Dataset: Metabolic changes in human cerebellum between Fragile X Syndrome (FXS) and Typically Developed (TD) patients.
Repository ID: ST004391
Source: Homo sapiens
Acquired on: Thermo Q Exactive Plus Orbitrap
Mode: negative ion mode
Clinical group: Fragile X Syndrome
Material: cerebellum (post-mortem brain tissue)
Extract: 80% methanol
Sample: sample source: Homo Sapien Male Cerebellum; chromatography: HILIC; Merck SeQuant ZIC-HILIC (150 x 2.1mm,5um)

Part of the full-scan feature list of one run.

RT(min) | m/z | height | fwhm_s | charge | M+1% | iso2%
13.57 | 150.066 | 6.7e4 | 16 | - | - | -
13.57 | 82.028 | 6.6e4 | 15 | - | - | -
13.57 | 107.024 | 6.4e4 | 12 | - | - | -
13.57 | 157.051 | 6.3e4 | 13 | - | - | -
13.57 | 95.024 | 6.1e4 | 15 | - | - | -
13.57 | 186.078 | 5.7e4 | 12 | - | - | -
13.57 | 162.066 | 5.4e4 | 16 | - | - | -
13.57 | 124.050 | 5.4e4 | 13 | - | - | -
13.57 | 189.077 | 5.3e4 | 13 | - | - | -
13.57 | 149.046 | 4.9e4 | 12 | - | - | -
13.57 | 147.067 | 4.9e4 | 10 | - | - | -
13.57 | 125.035 | 4.7e4 | 12 | - | - | -
13.57 | 177.077 | 4.6e4 | 12 | - | - | -
13.57 | 187.062 | 4.4e4 | 10 | - | - | -
13.57 | 138.066 | 4.4e4 | 9 | - | - | -
13.57 | 108.019 | 4.2e4 | 12 | - | - | -
13.57 | 166.061 | 4.0e4 | 7 | - | - | -
13.57 | 110.035 | 3.9e4 | 12 | - | - | -
13.57 | 164.046 | 3.9e4 | 12 | - | - | -
13.57 | 160.051 | 3.6e4 | 10 | - | - | -
13.57 | 152.046 | 3.6e4 | 6 | - | - | -
13.57 | 113.034 | 3.5e4 | 19 | - | - | -
13.57 | 172.062 | 3.4e4 | 10 | - | - | -
13.57 | 110.024 | 3.3e4 | 81 | - | - | -
13.57 | 111.055 | 3.1e4 | 12 | - | - | -
13.57 | 146.071 | 3.1e4 | 13 | - | - | -
13.57 | 190.073 | 2.9e4 | 7 | - | - | -
13.57 | 119.024 | 2.8e4 | 12 | - | - | -
13.57 | 146.035 | 2.6e4 | 12 | - | - | -
13.57 | 144.056 | 2.6e4 | 16 | - | - | -
13.57 | 160.062 | 2.6e4 | 6 | - | - | -
13.57 | 140.046 | 2.4e4 | 10 | - | - | -
13.57 | 161.082 | 2.4e4 | 9 | - | - | -
13.57 | 188.057 | 2.3e4 | 9 | - | - | -
13.57 | 201.077 | 2.3e4 | 10 | - | - | -
13.57 | 228.089 | 2.3e4 | 10 | - | - | -
13.57 | 139.050 | 2.3e4 | 9 | - | - | -
13.57 | 123.019 | 2.2e4 | 13 | - | - | -
13.57 | 158.046 | 2.2e4 | 6 | - | - | -
13.57 | 165.077 | 2.2e4 | 7 | - | - | -
13.57 | 120.019 | 1.9e4 | 7 | - | - | -
13.57 | 205.073 | 1.9e4 | 9 | - | - | -
13.60 | 115.039 | 1.6e5 | 33 | - | - | -
13.60 | 101.060 | 1.3e5 | 17 | - | - | -
13.60 | 135.944 | 5.0e4 | 202 | - | - | -
13.60 | 214.073 | 2.0e4 | 10 | - | - | -
13.60 | 110.999 | 1.8e4 | 16 | - | - | -
13.62 | 115.920 | 2.6e4 | 105 | - | - | -
13.62 | 122.032 | 2.1e4 | 12 | - | - | -
13.62 | 199.097 | 1.9e4 | 13 | - | - | -
13.65 | 166.858 | 3.3e4 | 93 | - | - | -
13.65 | 151.039 | 2.6e4 | 80 | - | - | -
13.65 | 74.989 | 2.0e4 | 48 | - | - | -
13.69 | 182.988 | 2.6e4 | 13 | - | - | -
13.69 | 155.070 | 2.3e4 | 25 | - | - | -
13.69 | 124.039 | 1.8e4 | 17 | - | - | -
13.72 | 80.964 | 2.0e5 | 10 | - | - | -
13.72 | 87.019 | 2.3e4 | 10 | - | - | -
13.72 | 258.857 | 1.9e4 | 38 | - | - | -
13.77 | 192.854 | 2.3e4 | 54 | - | - | -
13.79 | 114.933 | 2.0e5 | 19 | - | - | -
13.79 | 129.055 | 1.5e5 | 32 | - | - | -
13.79 | 118.926 | 1.3e5 | 57 | - | - | -
13.79 | 149.046 | 2.8e4 | 9 | - | - | -
13.79 | 160.051 | 2.4e4 | 7 | - | - | -
13.79 | 144.056 | 2.2e4 | 7 | - | - | -
13.79 | 146.071 | 2.1e4 | 6 | - | - | -
13.79 | 116.024 | 2.0e4 | 7 | - | - | -
13.79 | 250.037 | 1.8e4 | 10 | - | - | -
13.82 | 107.035 | 2.0e5 | 7 | - | - | -
13.82 | 131.035 | 5.5e4 | 7 | - | - | -
13.82 | 162.066 | 4.6e4 | 9 | - | - | -
13.82 | 121.051 | 4.4e4 | 9 | - | - | -
13.82 | 74.992 | 4.2e4 | 123 | - | - | -
13.82 | 108.019 | 2.9e4 | 9 | - | - | -
13.82 | 189.077 | 2.9e4 | 7 | - | - | -
13.82 | 116.931 | 2.5e4 | 12 | - | - | -
13.82 | 202.073 | 2.5e4 | 7 | - | - | -
13.82 | 72.008 | 2.3e4 | 10 | - | - | -
13.82 | 173.046 | 2.0e4 | 9 | - | - | -
13.82 | 119.024 | 1.8e4 | 6 | - | - | -
13.84 | 134.894 | 1.6e5 | 17 | - | - | -
13.84 | 101.060 | 1.5e5 | 10 | - | - | -
13.84 | 148.051 | 7.8e4 | 9 | - | - | -
13.84 | 122.035 | 7.0e4 | 9 | - | - | -
13.84 | 134.035 | 5.9e4 | 7 | - | - | -
13.84 | 175.062 | 3.7e4 | 9 | - | - | -
13.84 | 107.024 | 3.5e4 | 9 | - | - | -
13.84 | 186.078 | 3.3e4 | 12 | - | - | -
13.84 | 133.051 | 3.3e4 | 7 | - | - | -
13.84 | 118.040 | 2.9e4 | 7 | - | - | -
13.84 | 220.178 | 2.6e4 | 3 | - | - | -
13.84 | 152.046 | 2.6e4 | 6 | - | - | -
13.84 | 198.078 | 2.5e4 | 6 | - | - | -
13.84 | 187.062 | 2.3e4 | 9 | - | - | -
13.84 | 110.035 | 2.2e4 | 9 | - | - | -
13.84 | 177.077 | 2.2e4 | 7 | - | - | -
13.84 | 127.039 | 2.1e4 | 89 | - | - | -
13.84 | 93.008 | 1.9e4 | 6 | - | - | -
13.84 | 216.089 | 1.9e4 | 7 | - | - | -
